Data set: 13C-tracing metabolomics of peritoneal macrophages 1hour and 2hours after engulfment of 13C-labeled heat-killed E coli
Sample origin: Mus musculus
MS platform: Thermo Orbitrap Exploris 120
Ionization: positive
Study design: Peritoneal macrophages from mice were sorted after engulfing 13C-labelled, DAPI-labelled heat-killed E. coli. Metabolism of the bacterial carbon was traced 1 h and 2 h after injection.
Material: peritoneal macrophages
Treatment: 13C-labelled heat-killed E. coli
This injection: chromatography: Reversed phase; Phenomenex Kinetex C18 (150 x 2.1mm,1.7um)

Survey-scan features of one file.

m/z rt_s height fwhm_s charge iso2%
190.109 187 8.7e4 6 - -
640.195 187 7.8e4 5 1 33
233.151 187 5.1e4 13 - -
249.182 187 4.8e4 2 - -
884.544 187 4.7e4 11 - -
553.390 187 4.2e5 6 1 -
531.408 187 2.9e5 6 1 -
774.594 187 1.2e5 2 1 -
110.522 187 5.4e4 1 - -
926.269 188 5.9e4 8 - -
383.184 188 5.3e4 3 - -
731.492 188 1.3e5 8 1 -
709.515 188 4.8e4 9 - -
730.568 188 1.9e5 2 1 -
925.271 188 6.4e4 8 - -
796.526 189 7.7e4 18 - -
102.128 189 1.4e6 2 - -
686.439 189 2.0e5 19 - -
479.269 189 8.8e4 2 1 -
686.542 190 2.8e5 2 1 11
457.287 190 1.5e5 2 1 -
429.373 190 6.6e4 5 1 -
175.098 190 6.3e4 2 - -
642.516 190 3.6e5 2 1 9
110.522 191 7.2e4 3 - -
628.195 191 6.6e5 2 1 35
598.489 191 4.9e5 2 1 7
633.151 191 1.5e5 2 1 36
407.436 191 1.5e5 6 - -
708.512 191 1.1e5 9 - -
603.445 191 7.4e4 2 - -
682.487 191 7.2e4 13 - -
645.466 191 4.9e4 2 - -
175.098 192 6.7e4 2 - -
110.522 192 6.6e4 1 - -
90.977 192 7.7e5 5 - -
663.454 192 4.5e5 13 1 12
681.484 192 3.0e5 13 - -
623.453 192 7.9e4 2 2 -
554.463 193 5.4e5 2 1 7
559.418 193 8.1e4 2 - -
408.439 193 4.6e4 5 - -
99.055 193 9.0e5 2 1 -
126.103 193 8.0e5 1 - -
128.118 193 7.3e5 1 - -
110.071 193 7.0e5 1 1 -
87.092 193 6.7e5 1 - -
680.481 193 6.6e5 13 - -
112.087 193 5.3e5 1 - -
97.076 193 5.0e5 1 - -
101.071 193 4.9e5 1 - -
111.092 193 4.4e5 1 1 -
123.079 193 2.8e5 4 - -
101.035 193 2.7e5 1 - -
122.071 193 2.6e5 2 - -
471.105 193 2.3e5 2 1 53
138.103 193 2.2e5 1 - -
99.092 193 1.9e5 1 - -
136.087 193 1.9e5 1 - -
113.107 193 1.6e5 3 - -
131.082 193 1.3e5 1 - -
129.066 193 1.2e5 1 - -
115.050 193 1.1e5 1 - -
107.061 193 8.9e4 1 - -
119.082 193 5.5e4 5 - -
586.434 193 5.0e4 3 - -
510.437 193 5.6e5 2 1 5
172.115 193 4.5e5 2 1 -
515.392 193 1.5e5 2 1 -
70.065 193 7.6e4 2 - -
601.440 193 6.2e4 2 2 -
204.088 193 4.6e4 4 - -
789.233 194 1.1e5 24 - -
175.098 194 7.8e4 3 - -
231.135 194 5.9e4 4 - -
466.410 194 4.7e5 2 1 -
471.366 194 2.6e5 2 1 -
579.427 194 5.1e4 3 2 -
90.977 195 7.5e5 4 - -
685.436 195 4.3e5 20 - -
788.233 195 1.6e5 25 - -
110.522 195 6.0e4 3 - -
791.231 195 4.9e4 22 - -
557.413 195 6.2e4 2 2 -
405.357 195 6.0e4 2 - -
564.421 195 5.9e4 2 - -
422.384 195 3.3e5 2 1 -
427.339 195 1.9e5 2 1 -
427.210 195 5.3e4 4 - -
110.522 196 6.5e4 2 - -
378.358 196 2.4e5 2 1 -
383.313 196 1.5e5 2 1 -
361.331 196 7.8e4 2 - -
453.166 196 5.2e4 11 - -
112.520 196 5.0e4 5 - -
385.178 197 2.4e5 9 - -
175.098 197 1.1e5 1 - -
790.231 197 8.1e4 25 - -
535.400 197 6.0e4 2 2 -
111.020 197 1.4e6 19 - -
